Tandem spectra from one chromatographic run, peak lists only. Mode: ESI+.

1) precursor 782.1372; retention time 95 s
tall: 144.080, 161.108, 622.026 | medium: 145.082, 162.109 | short: 623.032

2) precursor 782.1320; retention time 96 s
tall: 144.081, 161.108 | medium: 143.074, 145.084, 622.027 | short: 162.109

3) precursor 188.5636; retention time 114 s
tall: 168.049, 177.054 | medium: 97.083, 100.930, 107.048, 118.967, 123.115, 123.973, 125.075, 128.948, 130.070, 130.960, 131.949, 132.038, 134.065, 136.968, 140.994, 144.042, 145.047, 145.928, 146.055, 147.022, 150.041, 150.129, 156.106, 157.071, 158.031, 159.043, 160.079, 165.034, 170.005, 170.060, 174.027, 174.798, 186.925, 187.023

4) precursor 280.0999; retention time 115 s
tall: 175.000, 203.934, 219.111, 280.096 | medium: 105.067, 107.044, 116.004, 116.982, 121.109, 136.075, 149.024, 155.085, 162.028, 178.916, 180.118, 192.932, 196.088, 197.047, 197.926, 215.113, 223.106, 224.928, 226.162, 233.220, 237.890, 240.044, 242.021, 259.022, 259.080, 261.114, 266.113, 271.166, 273.136, 274.984, 278.178

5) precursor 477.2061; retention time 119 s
tall: 281.080, 283.104, 299.091, 317.101 | medium: 253.085, 271.097, 284.106, 289.108, 300.095, 318.107, 477.200 | short: 179.120, 216.067, 235.076, 461.224

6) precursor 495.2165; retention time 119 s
tall: 253.085, 271.092, 281.081, 289.109, 297.056, 299.089, 315.063, 317.101, 334.093, 465.177, 477.198, 493.177 | medium: 119.958, 141.988, 158.051, 167.047, 209.004, 221.062, 235.078, 239.015, 257.088, 271.080, 282.086, 282.142, 284.091, 285.085, 298.050, 299.054, 315.167, 316.080, 318.104, 320.094, 447.164, 448.174, 449.171, 467.173

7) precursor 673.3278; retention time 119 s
tall: 281.080, 299.092, 317.102, 477.202, 495.211 | medium: 300.093, 318.106, 478.205, 496.213 | short: 235.074, 253.086, 271.094, 282.084, 289.107, 497.217

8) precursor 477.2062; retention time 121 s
tall: 283.105 | medium: 281.082, 284.108, 299.090, 317.100 | short: 271.096, 280.098, 289.105

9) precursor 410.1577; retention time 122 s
tall: 261.125, 280.097, 317.084, 335.089 | medium: 107.049, 136.000, 136.075, 155.075, 163.023, 168.047, 181.027, 197.133, 204.028, 211.041, 214.973, 219.107, 222.030, 233.123, 235.074, 236.077, 237.909, 262.126, 272.094, 281.083, 282.099, 299.069, 311.166, 314.242, 323.168, 323.668, 324.176, 329.111, 333.080, 336.085, 342.255, 391.213

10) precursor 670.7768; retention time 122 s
tall: 280.097, 410.154 | medium: 261.121, 299.089, 317.102, 410.654, 477.201, 495.212 | short: 281.080, 282.087, 318.102, 335.097, 411.158, 413.062, 413.162, 413.266, 413.669, 478.194, 496.212, 540.209, 540.710

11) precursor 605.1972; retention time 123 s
tall: 280.096, 299.070, 317.080, 335.091, 345.076, 363.086 | medium: 261.122, 281.099, 300.076, 336.095, 346.076, 364.086, 378.156, 410.155, 410.652, 559.183, 560.188, 605.189 | short: 136.074, 147.046, 154.075, 159.003, 218.116, 251.077, 262.123, 271.094, 281.133, 285.001, 300.824, 318.084, 321.252, 329.091, 379.167, 413.061, 543.212, 561.186

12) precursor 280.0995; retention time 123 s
tall: 280.097 | medium: 136.077, 154.072, 219.110, 261.123 | short: 107.049, 123.038, 130.026, 135.023, 136.033, 149.026, 155.078, 165.030, 165.062, 167.034, 169.028, 174.033, 175.002, 176.010, 177.020, 177.052, 178.031, 183.039, 193.030, 194.036, 197.130, 211.038, 214.084, 230.055, 243.117, 248.079, 249.107, 257.098, 262.121, 264.072, 271.094

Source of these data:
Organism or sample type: Veillonella oral taxon 158
MS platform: maXis
Material: biofilm extract
Project: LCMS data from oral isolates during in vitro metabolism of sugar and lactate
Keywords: oral bacteria
